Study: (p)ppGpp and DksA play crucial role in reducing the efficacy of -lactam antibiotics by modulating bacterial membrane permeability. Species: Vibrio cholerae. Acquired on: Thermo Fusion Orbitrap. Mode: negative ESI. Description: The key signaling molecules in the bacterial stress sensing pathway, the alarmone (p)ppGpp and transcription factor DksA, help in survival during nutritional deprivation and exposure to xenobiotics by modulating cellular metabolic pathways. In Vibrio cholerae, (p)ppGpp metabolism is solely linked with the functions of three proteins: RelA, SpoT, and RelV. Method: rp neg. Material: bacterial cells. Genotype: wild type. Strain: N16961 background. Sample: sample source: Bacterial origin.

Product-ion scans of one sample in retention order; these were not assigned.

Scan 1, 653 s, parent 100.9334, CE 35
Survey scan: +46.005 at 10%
69.5893:999 64.2219:965 86.0529:838 93.4703:791 85.0190:754 84.3885:751 69.7363:734 84.5906:734 90.2309:675 62.2591:642

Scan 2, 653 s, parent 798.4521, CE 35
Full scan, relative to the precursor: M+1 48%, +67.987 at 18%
227.2016:999 662.4767:423 255.2329:323 730.4628:150 112.9853:57 140.0115:38 452.2785:37

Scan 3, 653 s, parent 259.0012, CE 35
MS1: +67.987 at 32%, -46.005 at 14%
154.9923:999 174.9982:710 146.9386:300 102.9483:275 150.1523:166 73.9710:149 74.9393:149

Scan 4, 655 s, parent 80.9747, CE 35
65.0877:999 73.7344:860

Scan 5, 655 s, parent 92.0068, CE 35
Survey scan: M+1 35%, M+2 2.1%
63.3761:999 65.0785:979 61.4931:953 61.9703:928 75.6423:922 71.5083:910 63.2956:890 56.6443:844 76.6685:831 89.0098:770

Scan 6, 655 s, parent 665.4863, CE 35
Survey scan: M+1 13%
228.2049:999 227.2015:888 229.2078:476 665.4857:408 256.2363:377 255.2329:277 257.2390:244 230.2104:127 258.2417:58 140.0114:34 78.9587:31 196.0382:27 249.3134:25 149.9910:24 50.0197:23 71.8870:22 149.9841:20

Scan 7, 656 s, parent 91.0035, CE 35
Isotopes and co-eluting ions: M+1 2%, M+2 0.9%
58.3022:999 51.5776:963 50.0778:953 53.6989:931 72.5609:884 55.9286:807

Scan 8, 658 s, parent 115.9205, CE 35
99.9256:999 115.9205:693 57.9781:78 101.0424:63

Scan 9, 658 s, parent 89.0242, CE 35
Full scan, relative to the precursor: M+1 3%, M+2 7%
89.0242:999 68.7047:113 67.1786:106 78.0677:101 81.2112:100 80.7195:99 58.3810:96 77.5837:92

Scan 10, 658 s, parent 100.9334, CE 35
71.1336:999 62.0417:933

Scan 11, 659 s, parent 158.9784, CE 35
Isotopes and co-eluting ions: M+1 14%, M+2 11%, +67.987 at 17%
102.9885:999 130.9833:832 68.9954:229 86.9934:127 112.9853:92 50.9592:82 93.0733:75 72.0527:71

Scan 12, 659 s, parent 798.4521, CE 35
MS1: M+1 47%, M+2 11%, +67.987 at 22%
227.2015:999 662.4766:411 255.2328:366 730.4615:144 112.9851:52 452.2798:40 196.0377:31 662.5370:25 140.0111:24 617.2269:20
